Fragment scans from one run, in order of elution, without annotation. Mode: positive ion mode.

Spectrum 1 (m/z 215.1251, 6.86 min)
LARGE, 10-100%: 78.015, 80.949, 90.978, 97.028, 107.051, 148.940, 157.080, 175.118, 183.102, 215.124

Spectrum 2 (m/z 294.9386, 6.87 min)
LARGE, 10-100%: 90.977, 158.964, 161.017, 226.950, 239.118, 249.145, 254.100, 277.258, 285.997, 293.217

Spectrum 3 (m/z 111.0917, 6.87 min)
LARGE, 10-100%: 111.091 | SMALL, 0-10%: 108.078

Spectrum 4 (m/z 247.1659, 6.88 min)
LARGE, 10-100%: 80.949, 101.061, 124.088, 125.095, 148.090, 153.094, 164.118, 165.117, 172.095, 247.163

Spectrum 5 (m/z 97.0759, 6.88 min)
LARGE, 10-100%: 76.920, 97.078

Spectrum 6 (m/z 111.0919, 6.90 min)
LARGE, 10-100%: 111.092 | SMALL, 0-10%: 83.909

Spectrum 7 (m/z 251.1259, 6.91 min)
LARGE, 10-100%: 114.092, 177.121, 192.097, 210.160, 228.002, 235.209, 251.126 | SMALL, 0-10%: 205.007

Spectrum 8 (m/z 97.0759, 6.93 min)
LARGE, 10-100%: 97.050, 97.076

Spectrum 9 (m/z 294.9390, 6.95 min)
LARGE, 10-100%: 90.976, 91.982, 158.964, 172.097, 179.185, 184.175, 226.865, 226.952, 239.127, 255.147

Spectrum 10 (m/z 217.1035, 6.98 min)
LARGE, 10-100%: 80.950, 82.943, 90.975, 101.075, 121.071, 158.081, 158.957, 177.104, 185.090, 217.106

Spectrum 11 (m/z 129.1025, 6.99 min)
LARGE, 10-100%: 87.062, 111.048, 129.102

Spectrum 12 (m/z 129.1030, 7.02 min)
LARGE, 10-100%: 85.042, 87.091, 104.016, 129.101

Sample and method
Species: Homo sapiens
Acquired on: maXis (Bruker Daltonics maXis series)
Preparation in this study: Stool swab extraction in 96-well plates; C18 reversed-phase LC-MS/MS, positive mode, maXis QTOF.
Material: human stool
Study: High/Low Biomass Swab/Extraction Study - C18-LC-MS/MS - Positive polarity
